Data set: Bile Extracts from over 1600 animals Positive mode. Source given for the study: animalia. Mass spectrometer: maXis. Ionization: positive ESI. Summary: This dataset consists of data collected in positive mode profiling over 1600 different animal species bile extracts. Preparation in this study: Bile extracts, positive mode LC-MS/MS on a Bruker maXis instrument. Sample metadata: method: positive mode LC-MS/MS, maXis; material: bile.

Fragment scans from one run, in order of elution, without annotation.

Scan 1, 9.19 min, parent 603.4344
135.002 8
156.092 5
200.947 6
201.165 5
226.957 6
289.256 5
301.214 7
303.233 7
319.224 11
321.246 11
323.143 14
323.193 66
323.256 7
324.163 8
324.203 19
325.212 100
326.213 17
331.354 6
600.420 6
600.460 6
601.336 6
601.485 29
603.440 36

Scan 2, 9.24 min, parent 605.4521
155.065 4
158.968 6
185.128 5
200.951 9
281.148 4
301.219 4
303.180 7
303.232 11
304.235 4
321.236 10
323.192 56
323.257 7
324.125 6
324.176 9
324.202 8
325.097 5
325.209 100
326.213 24
327.214 13
349.215 6
602.483 10
602.528 4
603.428 23
603.489 24

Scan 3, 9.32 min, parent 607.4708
158.963 10
184.858 4
200.799 4
200.871 4
200.954 100
206.896 5
226.948 7
268.938 4
295.119 4
303.235 4
304.234 4
323.191 7
325.218 12
326.208 7
327.233 12
329.181 5
329.214 7
329.245 4
336.923 7
337.005 6
337.226 6
349.209 4
543.445 4
546.324 4
604.430 4
604.476 6
604.532 4
605.483 11
605.514 11
607.472 28

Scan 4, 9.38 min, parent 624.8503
158.929 4
158.964 8
200.946 8
204.924 3
216.922 13
218.927 6
226.949 21
250.922 4
289.944 4
290.909 3
294.879 3
310.930 3
327.215 3
348.291 3
352.787 3
353.940 3
393.969 8
413.970 4
415.982 4
416.971 3
475.984 5
477.987 7
540.004 21
541.016 5
555.415 3
558.027 9
560.416 5
560.445 6
560.494 28
561.510 4
622.026 100
622.925 7
623.039 25

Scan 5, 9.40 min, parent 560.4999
132.987 3
133.989 3
134.020 4
158.966 9
200.952 3
216.925 6
218.916 5
226.912 4
226.955 10
227.945 3
277.140 6
277.178 6
278.156 3
356.924 3
377.266 4
494.300 4
557.385 4
557.467 9
558.468 8
558.525 6
558.563 6
560.501 100

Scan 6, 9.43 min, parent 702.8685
121.064 3
158.967 35
200.950 11
216.924 5
226.951 100
227.953 10
294.933 3
298.019 4
361.183 3
362.919 11
378.813 3
569.354 5
570.372 4
631.395 4

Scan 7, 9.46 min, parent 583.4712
158.966 94
200.958 45
226.961 64
244.982 32
262.888 43
299.191 40
301.185 80
302.234 39
303.225 100
304.232 32
328.232 34
336.927 30
513.398 31
581.444 37
581.584 42

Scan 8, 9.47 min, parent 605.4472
158.963 7
200.952 57
216.931 10
226.953 10
324.210 6
325.122 8
325.206 100
326.216 24
327.228 6
603.366 5
603.428 10
603.468 10
603.492 13
605.440 54

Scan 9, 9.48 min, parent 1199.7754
226.950 1
362.926 1
606.476 1
703.380 1
1197.577 1
1197.663 1
1197.780 6
1199.780 100

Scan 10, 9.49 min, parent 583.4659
226.947 5
299.197 8
301.226 9
303.183 7
303.225 24
304.227 13
305.207 6
306.279 9
325.193 5
328.223 5
333.173 6
580.443 8
583.461 100

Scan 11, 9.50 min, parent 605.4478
135.002 5
193.054 4
200.953 20
272.104 4
301.226 5
323.189 40
324.195 11
325.160 18
325.210 100
326.219 18
327.217 35
328.224 9
347.197 4
351.261 5
351.947 4
414.294 4
602.496 5
603.405 5
603.441 6
605.453 29

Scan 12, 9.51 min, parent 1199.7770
158.963 2
226.954 8
294.829 2
352.876 2
546.692 2
624.823 2
666.851 2
726.882 2
741.436 3
792.766 2
794.643 2
1197.665 2
1197.772 6
1199.780 100

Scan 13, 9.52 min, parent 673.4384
109.103 4
123.130 6
173.996 5
200.952 27
200.999 5
205.189 5
216.915 8
218.935 5
226.947 6
279.072 9
297.038 4
297.086 51
298.082 6
307.234 5
323.107 5
323.192 28
324.191 11
325.141 6
325.208 100
326.214 21
327.223 27
328.221 5
336.932 14
404.901 5
419.224 5
484.476 4
486.514 7
605.316 7
605.457 22
606.456 21
607.459 5
637.714 11
670.536 7
671.433 5
671.477 6
671.582 4

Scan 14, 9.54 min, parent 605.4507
158.973 6
200.953 48
226.950 11
322.225 4
323.127 5
323.193 79
324.192 19
325.212 100
326.210 25
327.160 4
327.225 73
328.239 12
336.919 4
602.462 4
603.352 5
603.384 6
603.481 11
605.445 20

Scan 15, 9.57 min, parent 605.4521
107.970 4
135.002 5
147.122 4
158.962 5
200.902 5
200.951 40
216.923 12
226.957 5
238.190 4
278.183 4
323.194 80
324.192 22
325.138 6
325.210 79
326.209 13
327.229 100
328.155 4
328.217 11
328.269 7
336.942 5
366.228 4
540.422 6
603.506 8

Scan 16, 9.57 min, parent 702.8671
106.957 3
158.962 16
176.072 3
192.913 4
200.948 6
216.927 4
218.927 4
226.828 4
226.952 100
227.919 3
227.958 11
284.859 3
294.933 6
301.005 3
301.179 4
310.804 3
343.866 4
349.219 4
354.896 4
362.922 14
430.912 4
645.288 5
645.362 26
646.315 4
646.378 15
647.362 10

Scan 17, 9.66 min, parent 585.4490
158.959 8
175.036 6
176.066 9
190.926 9
200.960 8
216.882 6
216.921 12
226.950 30
243.939 15
301.205 28
303.188 13
303.237 6
310.927 7
529.379 8
566.545 6
582.602 7
583.425 11
583.479 16
585.452 100

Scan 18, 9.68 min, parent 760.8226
135.006 9
158.960 19
159.973 4
175.948 5
176.971 6
200.953 23
216.883 5
216.920 74
218.923 24
226.952 100
264.267 5
282.892 7
284.888 5
284.916 5
286.908 6
294.931 19
326.894 6
338.956 5
350.230 5
352.891 18
354.895 9
362.932 14
393.217 5
404.930 5
412.866 5
420.828 5
420.876 13
430.918 15
488.898 5
555.351 6
555.423 8
556.434 5
619.433 4
624.528 4
655.547 5

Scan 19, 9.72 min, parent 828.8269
134.983 4
158.967 20
162.017 6
200.954 10
216.896 12
216.923 46
218.922 19
225.116 5
226.953 100
227.956 9
243.939 6
270.984 5
284.879 5
284.904 5
294.939 6
298.028 6
299.193 9
300.209 5
301.212 5
327.227 5
334.935 4
336.924 7
352.896 30
354.893 17
362.919 9
368.880 5
405.272 4
420.880 25
430.905 15
488.875 8
555.421 28
556.439 17
626.937 4
787.491 5

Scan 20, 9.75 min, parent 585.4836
135.004 7
158.971 8
176.052 9
178.067 6
200.953 9
205.006 6
216.914 6
219.081 5
226.951 13
244.978 9
248.880 7
254.031 6
297.115 6
299.199 8
300.154 7
300.197 12
303.176 6
303.223 17
304.230 6
305.202 15
305.254 7
336.923 6
343.095 6
453.004 6
582.439 11
583.467 9
585.484 100

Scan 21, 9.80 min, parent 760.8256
135.008 8
158.963 22
200.930 6
200.954 12
216.924 64
217.926 6
218.919 9
226.951 100
241.005 5
270.138 5
270.987 6
294.941 8
294.989 5
299.187 6
301.212 9
336.921 7
352.897 12
362.915 8
396.872 5
420.871 12
422.832 4
422.880 5
479.353 6
555.434 18
559.517 7
581.444 6

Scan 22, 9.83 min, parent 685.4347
685.435 100

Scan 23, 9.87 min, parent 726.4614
685.433 100
686.436 45
687.438 11

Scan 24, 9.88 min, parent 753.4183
135.000 3
158.971 8
162.057 4
200.960 8
204.059 3
216.923 17
226.879 3
226.950 20
270.965 4
284.891 4
325.210 5
483.248 3
616.479 4
685.265 4
685.341 19
685.435 100
686.356 11
686.432 39
687.441 16
709.337 4

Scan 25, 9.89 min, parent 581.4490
135.081 4
158.964 5
176.072 7
188.066 3
226.935 5
243.949 5
270.978 4
299.199 6
301.121 3
301.171 4
301.209 61
302.216 12
303.221 7
311.015 3
325.110 4
325.208 100
326.215 24
327.108 3
423.215 3
581.453 7

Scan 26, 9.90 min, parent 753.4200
135.004 5
146.989 6
200.954 10
216.899 15
216.924 11
218.915 9
226.953 24
328.232 6
353.238 6
363.146 6
483.270 9
496.278 9
615.473 6
685.434 100
686.350 21
686.440 46
687.429 17
688.427 8
703.448 6
709.386 8
711.382 7
727.446 5

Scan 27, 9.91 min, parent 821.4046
157.080 4
158.964 6
200.947 4
213.005 4
216.924 9
218.904 5
226.944 16
228.955 4
238.939 4
243.941 4
325.184 7
336.944 4
378.873 5
404.893 4
463.215 3
685.259 4
685.328 13
685.428 100
686.341 8
686.432 33
687.437 10
692.500 5
726.489 6

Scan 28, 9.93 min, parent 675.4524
104.997 4
135.005 11
158.966 8
200.951 100
203.000 5
216.925 12
218.913 6
226.958 12
270.013 5
325.210 74
326.209 27
327.136 4
327.164 6
327.226 77
328.226 15
336.925 19
415.028 5
420.879 5
486.503 8
487.502 5
495.257 5
588.522 4
607.470 21
608.459 8
673.476 6

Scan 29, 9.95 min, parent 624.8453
158.964 15
162.052 4
200.942 3
200.958 4
216.922 29
218.924 6
226.882 3
226.908 5
226.948 28
287.940 4
289.949 3
290.946 4
309.944 4
311.295 4
311.937 4
340.351 4
341.258 3
354.902 4
393.960 4
415.966 4
421.225 5
455.982 6
475.996 4
477.984 8
540.006 11
540.988 6
558.019 9
621.908 5
622.026 100
623.035 19

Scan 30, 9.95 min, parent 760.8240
98.078 4
102.093 5
158.966 21
200.944 13
216.837 5
216.923 60
218.917 13
226.950 100
227.954 9
265.939 4
287.065 4
294.932 6
312.029 4
330.184 4
336.933 5
352.869 6
352.900 17
354.876 6
362.924 7
422.879 5
437.187 4
454.270 5
482.370 5
488.866 6
555.435 5
622.462 5
691.532 7
692.408 4
692.552 7

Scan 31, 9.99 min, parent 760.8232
101.073 7
107.969 4
158.940 4
158.964 19
200.952 13
216.921 65
218.919 17
226.950 100
227.960 4
242.923 4
303.211 4
323.182 4
327.224 4
328.231 4
352.874 11
354.893 4
362.929 6
406.896 4
420.874 6
430.888 4
480.277 4
757.566 5

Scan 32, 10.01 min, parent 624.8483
135.001 5
158.966 27
200.952 12
216.925 39
218.928 5
226.951 36
294.933 6
311.295 8
311.945 4
340.343 6
340.362 7
341.188 3
342.234 4
351.963 7
358.374 4
393.967 6
455.989 7
475.979 6
477.988 5
539.955 5
540.010 18
557.999 10
621.809 3
622.028 100
622.570 3
623.028 23

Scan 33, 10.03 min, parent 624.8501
135.000 7
158.940 6
158.966 10
162.032 4
162.051 6
186.965 5
200.917 4
200.953 12
216.920 32
218.917 24
226.951 52
290.938 6
292.922 5
311.295 9
336.909 5
340.356 9
341.367 5
362.906 4
393.968 4
415.974 4
475.974 5
476.995 6
477.987 15
494.276 4
539.924 4
540.010 18
540.994 5
557.992 6
558.025 5
622.033 100
622.540 6
623.035 22

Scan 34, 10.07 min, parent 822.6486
158.958 7
200.948 3
216.923 3
218.908 3
218.925 5
226.941 11
243.932 4
276.930 3
294.948 5
312.042 4
329.230 3
336.923 3
344.865 2
352.895 6
362.928 4
420.885 3
479.056 3
685.376 3
685.456 3
686.446 3
753.590 3
822.641 100

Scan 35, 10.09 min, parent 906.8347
158.966 16
200.954 7
226.952 100
227.953 3
228.959 3
294.936 6
354.892 4
362.926 26
363.916 4
364.935 5
430.911 28
431.914 3
498.870 6
498.908 10

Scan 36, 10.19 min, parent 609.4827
135.003 6
158.965 6
200.917 5
200.951 38
270.969 3
283.269 4
327.224 100
328.188 5
328.230 22
336.926 4
345.236 3

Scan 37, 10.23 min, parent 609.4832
135.004 6
158.967 4
200.952 36
226.951 5
270.976 4
327.225 100
328.228 17
329.227 3
336.923 6

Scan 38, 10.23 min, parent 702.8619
158.965 29
226.887 5
226.951 100
294.933 4
362.926 13
514.535 3

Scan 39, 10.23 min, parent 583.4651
175.036 9
175.955 8
226.947 15
243.947 6
244.974 7
299.195 33
301.200 41
305.239 5
308.890 6
327.179 18
327.230 100
328.226 33
329.249 12
330.236 6
352.845 5
565.204 5
580.344 6
580.508 9
581.412 23
581.457 53

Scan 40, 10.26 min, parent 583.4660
155.968 6
158.951 7
176.063 12
218.919 6
226.916 6
226.954 21
242.938 6
243.934 6
283.295 5
299.199 12
300.197 5
301.210 40
327.096 7
327.229 100
328.235 21
329.190 8
329.237 14
330.237 9
535.129 5
580.499 5
581.354 7
581.439 26
583.462 24
